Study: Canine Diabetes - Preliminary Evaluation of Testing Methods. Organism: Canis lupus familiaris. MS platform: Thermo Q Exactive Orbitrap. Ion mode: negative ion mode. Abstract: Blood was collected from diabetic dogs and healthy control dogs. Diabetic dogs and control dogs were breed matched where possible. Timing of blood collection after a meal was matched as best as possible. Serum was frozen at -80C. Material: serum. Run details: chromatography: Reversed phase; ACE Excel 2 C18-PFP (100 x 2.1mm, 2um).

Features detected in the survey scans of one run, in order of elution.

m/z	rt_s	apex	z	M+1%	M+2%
187.0223	59	3.0e5	-	-	-
195.8109	59	2.2e5	-	-	-
280.1036	59	1.8e5	1	16	-
89.0748	59	1.3e5	-	-	-
217.0158	59	1.0e5	-	-	-
248.9927	59	9.8e4	-	-	-
197.8079	60	3.1e5	-	-	-
218.8171	60	1.7e5	-	-	-
199.8049	60	1.5e5	-	-	-
243.8201	60	1.3e5	-	-	-
220.8141	60	1.7e5	-	-	-
241.8234	60	1.7e5	-	-	-
235.0094	60	1.2e5	-	-	-
264.8298	60	1.0e5	-	-	-
242.8550	60	8.0e4	-	-	-
178.8802	60	2.6e5	-	-	-
189.0041	60	1.3e5	-	-	-
201.1356	60	4.6e5	1	8	-
185.8452	60	2.4e5	-	-	-
201.0264	60	2.0e5	-	-	-
180.8786	60	1.6e5	-	-	-
206.8544	60	1.1e5	-	-	-
115.0148	61	1.6e5	-	-	-
158.0206	61	1.5e5	-	-	-
291.0218	61	1.5e5	-	-	-
135.9709	61	1.2e5	-	-	-
118.0509	61	1.5e5	-	-	-
112.9372	61	7.3e4	-	-	-
256.9906	61	2.8e5	1	4	10
190.0721	61	2.2e5	-	-	-
171.0412	61	9.2e4	-	-	-
243.0275	62	7.8e4	-	-	-
225.1244	62	6.3e5	1	12	-
227.1148	62	4.5e5	1	12	-
223.1087	62	3.2e5	1	10	-
190.9284	62	2.7e5	-	-	-
253.0564	62	9.2e4	-	-	-
315.1197	62	7.8e4	-	-	-
180.8996	62	7.7e4	-	-	-
317.1099	62	2.8e5	1	14	-
126.0197	63	3.4e5	-	-	-
185.0567	63	1.1e5	-	-	-
234.0255	63	9.9e4	-	-	-
156.9754	63	5.9e5	-	-	-
163.0611	63	4.3e5	1	7	-
146.9386	63	1.9e5	-	-	-
187.1087	63	1.9e5	1	11	-
198.9363	63	1.3e5	-	-	-
264.9651	63	9.3e4	-	-	-
115.0036	63	2.8e5	1	7	-
260.0885	63	2.6e5	1	11	-
164.9473	63	1.7e5	-	-	-
244.9914	63	1.2e5	-	-	-
173.0457	63	8.3e4	-	-	-
188.9129	64	1.9e5	-	-	-
214.0331	64	8.8e4	-	-	-
149.0454	64	3.0e5	-	-	-
298.9168	64	1.7e5	1	15	-
88.8990	64	7.3e4	-	-	-
163.0248	64	3.5e5	1	7	-
152.9958	64	8.7e4	-	-	-
196.0726	65	4.5e5	1	9	-
293.0811	65	3.2e5	1	11	-
222.0076	65	2.1e5	-	-	-
192.9787	65	2.1e5	-	-	-
139.0513	65	1.7e5	-	-	-
125.9907	65	1.2e5	-	-	-
272.9718	65	8.8e4	-	-	-
342.9282	65	8.1e4	-	-	-
236.9685	65	4.7e5	-	-	-
182.9499	65	1.2e5	-	-	-
244.9402	65	1.1e5	-	-	-
164.9837	65	1.1e5	-	-	-
225.0443	65	2.9e5	1	11	-
83.0134	65	2.5e5	-	-	-
228.0811	65	8.9e4	-	-	-
79.9564	66	1.3e5	-	-	-
254.9495	66	8.5e4	-	-	-
222.9584	66	7.3e4	-	-	-
183.8482	66	3.7e5	-	-	-
247.0933	66	2.8e5	1	12	-
215.0157	66	1.8e5	1	6	36
318.0762	66	8.1e4	-	-	-
100.9878	66	1.4e5	-	-	-
222.9355	66	1.3e5	-	-	-
97.0039	66	1.2e5	-	-	-
157.0254	66	1.1e5	-	-	-
112.0040	66	7.3e4	-	-	-
175.0247	66	5.0e5	1	7	-
191.0197	66	4.7e5	1	7	-
114.0196	66	2.8e5	1	4	-
148.9546	66	2.7e5	-	-	-
246.0293	66	2.7e5	-	-	-
96.0088	66	9.1e4	-	-	-
251.9731	66	7.5e4	-	-	-
262.0016	66	3.4e5	1	10	-
168.9812	66	2.0e5	-	-	-
180.9733	66	1.9e5	-	-	-
172.9405	66	1.9e5	-	-	-
155.8742	66	1.4e5	-	-	-
242.9434	66	1.4e5	-	-	-
189.0040	66	7.3e4	-	-	-
160.0615	67	3.2e5	-	-	-
132.9950	67	2.2e5	-	-	-
218.9457	67	3.6e5	1	7	-
204.9795	67	1.2e5	-	-	-
259.9862	67	1.1e5	-	-	-
152.9860	67	9.3e4	-	-	-
151.0070	67	7.9e4	-	-	-
184.0591	67	7.6e4	-	-	-
146.9611	67	2.3e5	-	-	-
89.0098	67	1.9e5	-	-	-
187.0356	67	1.6e5	-	-	-
293.0487	67	1.4e5	-	-	-
157.8718	67	1.0e5	-	-	-
270.0095	67	8.7e4	-	-	-
193.0174	67	1.8e5	-	-	-
231.0120	67	1.7e5	-	-	-
233.0277	67	1.3e5	-	-	-
250.9862	67	1.3e5	-	-	-
248.9603	67	1.2e5	-	-	-
248.9926	67	1.2e5	-	-	-
226.9782	67	1.1e5	-	-	-
275.0382	67	9.3e4	-	-	-
145.0618	68	1.8e5	-	-	-
176.9935	68	1.1e5	-	-	-
117.0751	68	7.4e4	-	-	-
187.0224	68	2.9e5	1	4	-
322.8976	68	1.7e5	-	-	-
216.9300	68	1.2e5	-	-	-
314.8969	68	1.0e5	-	-	-
418.9027	68	1.4e5	-	-	-
226.9179	68	9.4e4	-	-	-
208.9169	68	7.4e4	-	-	-
215.1035	68	7.3e4	-	-	-
202.9413	69	2.0e5	-	-	-
130.0509	69	1.5e5	-	-	-
240.9276	69	9.9e4	-	-	-
88.9660	69	1.8e5	-	-	-
146.9387	69	1.3e5	-	-	-
198.9363	69	1.0e5	-	-	-
169.0618	69	6.1e5	1	8	-
155.0098	70	4.9e5	1	6	-
111.0198	70	2.1e5	-	-	-
298.9166	70	1.7e5	-	-	-
208.9537	70	1.1e5	-	-	-
217.0524	70	7.5e4	-	-	-
203.0672	70	1.2e5	-	-	-
235.0388	70	4.0e5	-	-	-
92.0066	70	1.9e5	-	-	-
192.0335	70	1.5e5	-	-	-
174.0883	70	1.1e5	-	-	-
236.0596	70	7.8e4	-	-	-
161.0090	70	2.4e5	-	-	-
158.0456	70	1.4e5	-	-	-
224.9992	70	1.2e5	-	-	-
203.0140	71	3.1e5	-	-	-
339.0957	71	1.9e5	-	-	-
393.1144	71	1.7e5	-	-	-
188.0557	71	1.2e5	-	-	-
350.1283	71	9.4e4	-	-	-
232.9749	71	4.1e5	1	9	-
278.1242	71	4.0e5	-	-	-
330.9956	71	1.5e5	-	-	-
368.1194	71	1.1e5	-	-	-
188.0926	71	8.5e4	-	-	-
278.9806	71	1.5e5	-	-	-
270.0910	71	1.0e5	-	-	-
178.9203	71	9.0e4	-	-	-
220.9757	71	1.4e5	-	-	-
306.9980	71	2.5e5	-	-	-
74.0240	71	1.2e5	-	-	-
313.0513	71	7.5e4	-	-	-
262.9719	72	4.1e5	-	-	-
306.9616	72	2.5e5	-	-	-
269.0252	72	2.0e5	-	-	-
208.9831	72	1.2e5	-	-	-
158.0150	72	1.1e5	-	-	-
202.9779	72	9.4e4	-	-	-
320.9146	72	9.0e4	-	-	-
228.0487	72	8.0e4	-	-	-
92.0251	72	7.9e4	-	-	-
172.9765	72	8.6e4	-	-	-
231.9671	72	7.6e4	-	-	-
129.0166	72	5.7e5	-	-	-
307.0344	72	5.3e5	-	-	-
148.9799	72	2.9e5	-	-	-
232.9389	72	2.7e5	-	-	-
93.0076	72	9.6e4	-	-	-
178.9939	72	2.7e5	-	-	-
115.0400	72	2.1e5	-	-	-
270.9437	72	1.4e5	-	-	-
267.0720	72	1.3e5	-	-	-
375.0217	72	1.2e5	-	-	-
268.9778	72	1.1e5	-	-	-
188.9489	72	2.5e5	-	-	-
115.0035	72	1.8e5	-	-	-
258.0958	72	1.5e5	-	-	-
231.0314	72	9.5e4	-	-	-
251.0771	73	3.1e5	-	-	-
126.9980	73	1.4e5	-	-	-
203.1034	73	1.1e5	-	-	-
160.0614	73	1.0e5	-	-	-
246.0054	73	9.5e4	-	-	-
323.0072	73	9.4e4	-	-	-
395.1656	73	9.1e4	-	-	-
71.0131	73	5.3e5	-	-	-
88.0402	73	5.0e5	-	-	-
351.1403	73	1.9e5	-	-	-
243.0601	73	1.5e5	-	-	-
350.9516	73	1.4e5	-	-	-
313.0037	73	1.3e5	-	-	-
303.1314	73	1.3e5	-	-	-
264.0117	73	1.2e5	-	-	-
245.0272	73	1.0e5	-	-	-
253.0936	73	1.0e5	-	-	-
393.1148	73	5.5e5	-	-	-
395.1303	73	5.3e5	1	22	-
221.0776	73	4.8e5	-	-	-
208.9736	73	4.4e5	-	-	-
103.0035	73	3.9e5	-	-	-
244.9911	73	3.5e5	-	-	-
125.0010	73	3.2e5	-	-	-
221.0120	73	3.1e5	-	-	-
394.1217	73	2.8e5	-	-	-
264.9655	73	2.5e5	-	-	-
100.9877	73	2.0e5	-	-	-
148.0073	73	1.6e5	-	-	-
144.0301	73	1.3e5	-	-	-
341.1121	73	1.0e5	-	-	-
339.0959	73	6.9e5	1	20	30
188.0928	73	4.7e5	-	-	-
128.0353	73	2.4e5	-	-	-
305.1350	73	2.3e5	-	-	-
115.0205	73	2.0e5	-	-	-
188.0561	73	1.6e5	-	-	-
417.1125	73	1.1e5	-	-	-
167.0227	73	1.0e5	-	-	-
254.0338	73	9.8e4	-	-	-
116.0716	73	4.4e5	-	-	-
368.1193	73	3.6e5	1	13	-
390.1385	73	8.3e4	-	-	-
210.0881	73	2.1e5	-	-	-
203.0426	73	9.3e4	-	-	-
314.1010	73	9.0e4	-	-	-
239.0648	73	7.7e4	-	-	-
110.0246	73	7.4e4	-	-	-
206.9966	73	7.3e4	-	-	-
461.1024	73	7.3e4	-	-	-
173.0091	74	2.4e5	-	-	-
234.1343	74	9.3e4	-	-	-
324.0931	74	1.8e5	-	-	-
307.0784	74	1.1e5	-	-	-
178.9202	74	8.9e4	-	-	-
191.0196	74	4.8e5	-	-	-
91.0282	75	5.0e5	-	-	-
147.0298	75	4.0e5	1	5	-
164.8360	75	2.4e5	-	-	-
196.9570	75	1.1e5	-	-	-
112.0039	75	8.2e4	-	-	-
163.0611	75	2.9e5	-	-	-
222.9356	75	1.3e5	-	-	-
169.0617	75	3.0e5	-	-	-
176.0563	75	1.2e5	-	-	-
132.0302	75	1.1e5	-	-	-
247.0565	75	8.6e4	-	-	-
96.0087	75	7.9e4	1	13	-
96.9692	76	7.0e5	-	-	-
165.0226	76	6.5e5	1	8	3
232.9026	76	3.1e5	-	-	-
126.9050	76	2.6e5	-	-	-
180.9733	76	2.2e5	-	-	-
98.0244	76	1.5e5	-	-	-
82.9714	76	1.3e5	-	-	-
92.9277	76	1.2e5	-	-	-
286.9695	76	1.1e5	-	-	-
94.9804	76	1.0e5	-	-	-
199.0192	76	7.2e4	-	-	-
197.0220	76	2.5e5	-	-	-
188.9128	76	2.4e5	-	-	-
198.9362	76	2.3e5	-	-	-
146.0281	76	2.0e5	-	-	-
245.0301	76	1.1e5	-	-	-
196.9205	76	1.0e5	-	-	-
299.0859	76	9.9e4	-	-	-
178.9577	76	9.3e4	-	-	-
136.8628	76	8.0e4	-	-	-
148.0251	76	7.6e4	-	-	-
92.0251	76	7.4e4	-	-	-
72.9925	76	6.6e5	1	2	-
118.0145	76	2.3e5	-	-	-
103.0146	76	1.9e5	-	-	-
84.0087	76	1.3e5	-	-	-
164.9566	76	8.7e4	-	-	-
277.0674	76	3.5e5	1	13	-
134.8654	76	1.6e5	-	-	-
152.9784	76	1.5e5	-	-	-
299.0494	76	1.4e5	-	-	-
82.9537	76	1.2e5	-	-	-
88.0037	76	3.0e5	-	-	-
192.0335	76	2.5e5	-	-	-
178.8840	76	1.3e5	-	-	-
178.9774	76	1.2e5	-	-	-
217.0294	76	1.2e5	-	-	-
175.0245	76	1.2e5	-	-	-
217.1191	77	5.9e5	1	12	-
197.8079	78	2.0e5	-	-	-
146.0458	78	3.8e5	1	6	-
184.0363	79	1.2e5	-	-	-
221.0301	79	1.9e5	-	-	-
195.8108	79	1.7e5	-	-	-
257.8190	79	1.1e5	-	-	-
199.8049	79	1.0e5	-	-	-
351.0566	80	2.5e5	1	16	-
145.0254	80	1.3e5	-	-	-
255.8219	80	1.1e5	-	-	-
291.0832	81	4.4e5	1	13	-
245.0776	81	3.1e5	1	10	-
335.0733	81	1.9e5	1	11	-
144.0302	81	1.8e5	-	-	-
281.0543	82	2.7e5	1	12	37
162.8390	82	6.6e5	-	-	-
148.9545	83	1.9e5	-	-	-
321.9913	83	1.0e5	-	-	-
278.0013	83	3.1e5	1	8	3
132.9950	83	1.5e5	-	-	-
175.0722	83	1.2e5	-	-	-
216.0309	83	7.0e5	-	-	-
293.9739	83	1.1e5	-	-	-
210.9722	83	1.1e5	-	-	-
97.0039	83	1.0e5	-	-	-
260.0206	83	9.5e4	-	-	-
221.9407	84	1.4e5	-	-	-
164.0387	84	2.0e5	-	-	-
355.0394	84	1.0e5	1	12	-
311.0498	84	1.8e5	1	13	-
131.0461	84	9.4e4	-	-	-
174.0406	85	4.8e5	1	7	-
341.0284	85	1.5e5	1	15	-
89.0748	85	1.3e5	-	-	-
88.8989	85	1.2e5	-	-	-
195.0331	85	1.0e5	-	-	-
153.0304	85	1.2e5	-	-	-
88.9007	85	1.1e5	-	-	-
89.0766	85	9.5e4	-	-	-
134.0473	85	1.0e5	-	-	-
223.0755	86	9.3e4	-	-	-
165.0227	86	7.9e4	-	-	-
126.9360	86	7.2e4	-	-	-
204.0874	87	7.4e4	-	-	-
240.9277	88	1.0e5	-	-	-
88.9654	88	2.2e5	-	-	-
93.0076	89	8.5e4	-	-	-
197.8078	89	2.0e5	-	-	-
195.8109	89	1.7e5	-	-	-
255.8219	89	1.2e5	-	-	-
257.8190	89	1.2e5	-	-	-
199.8049	89	1.0e5	-	-	-
146.9385	89	1.9e5	-	-	-
124.0075	89	8.9e4	-	-	-
298.9167	90	2.6e5	-	-	-
210.0439	90	8.2e4	-	-	-
190.9284	90	2.8e5	-	-	-
278.9797	90	7.5e4	-	-	-
135.0122	91	1.4e5	1	6	-
88.8987	91	8.1e4	-	-	-
100.9878	91	2.0e5	-	-	-
89.0753	91	1.2e5	-	-	-
191.0197	91	1.0e5	-	-	-
391.0625	92	4.7e5	1	18	-
386.0816	92	4.2e5	-	-	-
430.0713	92	2.0e5	1	20	-
320.0981	92	1.5e5	-	-	-
364.0879	92	1.3e5	1	17	-
256.0936	92	7.9e4	-	-	-
371.0583	92	1.4e5	-	-	-
406.1466	92	7.7e4	-	-	-
390.0788	93	2.6e5	-	-	-
334.0891	93	2.1e5	-	-	-
316.0789	93	1.8e5	1	13	-
133.0506	93	6.1e5	1	6	-
346.0889	93	4.7e5	1	14	-
301.0677	93	4.0e5	1	14	-
591.1901	93	2.9e5	1	25	-
300.0835	93	2.8e5	1	12	-
340.0758	93	1.9e5	1	16	-
335.0835	93	1.3e5	-	-	-
581.1613	93	8.6e4	1	37	42
376.0526	93	8.2e4	-	-	-
166.9243	93	8.1e4	-	-	-
408.0891	93	2.3e5	1	17	-
102.9566	93	2.2e5	-	-	-
416.0614	93	1.5e5	1	19	-
347.0729	93	1.4e5	-	-	-
545.1844	93	7.6e4	1	29	-
242.9433	93	1.7e5	-	-	-
440.1421	93	1.3e5	1	16	-
84.0087	93	7.9e4	-	-	-
164.9272	94	2.3e5	-	-	-
202.0720	94	1.1e5	-	-	-
